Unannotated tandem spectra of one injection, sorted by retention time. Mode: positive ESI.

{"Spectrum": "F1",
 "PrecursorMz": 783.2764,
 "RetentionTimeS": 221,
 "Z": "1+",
 "mass": [55.9505, 156.1851, 158.9968, 161.9834, 177.0073, 184.8379, 189.9260, 203.9595, 210.0170, 309.1366, 327.1473, 345.1577, 369.1572, 429.0664, 429.1775, 453.0714, 783.2696],
 "i": [0.053, 0.067, 0.156, 0.062, 0.128, 0.073, 0.069, 0.064, 0.084, 0.370, 1.000, 0.120, 0.316, 0.081, 0.107, 0.226, 0.121]}

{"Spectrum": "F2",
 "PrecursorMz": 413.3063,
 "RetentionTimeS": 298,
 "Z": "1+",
 "mass": [85.0653, 107.0854, 133.1007, 147.1161, 149.0955, 151.1116, 157.1004, 159.1165, 163.1121, 167.1064, 181.1210, 213.1623, 215.1064, 253.1950, 271.2054, 315.2307, 395.2935, 413.3018],
 "i": [0.168, 0.043, 0.069, 0.056, 0.042, 0.049, 0.064, 0.042, 0.135, 0.047, 0.055, 0.103, 0.046, 0.297, 0.687, 0.053, 0.156, 1.000]}

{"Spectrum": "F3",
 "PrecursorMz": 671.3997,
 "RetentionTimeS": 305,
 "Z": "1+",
 "mass": [76.0649, 85.0291, 99.9780, 139.9199, 165.0910, 219.9314, 221.2777, 231.9885, 337.2337, 337.2666, 671.3979],
 "i": [0.052, 0.052, 0.056, 0.064, 0.160, 0.073, 0.065, 0.065, 0.104, 0.078, 1.000]}

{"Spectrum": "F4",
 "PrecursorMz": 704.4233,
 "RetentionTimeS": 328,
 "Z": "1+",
 "mass": [75.0999, 85.8788, 165.0910, 205.0604, 205.1212, 276.2768, 295.2024, 305.0410, 337.2368, 339.3789, 398.4110, 443.3184, 489.3227, 530.9514, 569.3157],
 "i": [0.046, 0.052, 1.000, 0.054, 0.106, 0.064, 0.056, 0.055, 0.058, 0.057, 0.055, 0.062, 0.105, 0.061, 0.060]}

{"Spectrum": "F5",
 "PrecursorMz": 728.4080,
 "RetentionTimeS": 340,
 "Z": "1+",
 "mass": [109.1014, 122.8993, 186.1901, 207.0644, 247.2419, 265.2526, 283.2315, 283.2627, 283.2923, 285.9204, 301.2714, 337.3598, 337.3951],
 "i": [0.059, 0.048, 0.053, 0.047, 0.048, 0.697, 0.064, 1.000, 0.080, 0.045, 0.065, 0.063, 0.101]}

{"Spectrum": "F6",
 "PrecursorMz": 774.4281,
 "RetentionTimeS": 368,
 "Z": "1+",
 "mass": [123.1175, 165.0910, 201.1117, 339.2543, 445.3326, 473.3282, 491.3349, 604.2128, 745.7220],
 "i": [0.116, 1.000, 0.046, 0.141, 0.046, 0.048, 0.096, 0.041, 0.041]}

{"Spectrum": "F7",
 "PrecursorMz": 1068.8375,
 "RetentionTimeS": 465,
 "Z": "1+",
 "mass": [86.0969, 437.2844, 496.3580, 1068.8383],
 "i": [0.072, 0.102, 1.000, 0.180]}

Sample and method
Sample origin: Trachycarpus fortunei
MS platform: Orbitrap Fusion
Study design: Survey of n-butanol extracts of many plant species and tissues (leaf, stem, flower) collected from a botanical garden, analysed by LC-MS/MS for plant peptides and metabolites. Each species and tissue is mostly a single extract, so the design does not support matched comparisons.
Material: leaf
Setting: botanical garden, adult live plants
Title: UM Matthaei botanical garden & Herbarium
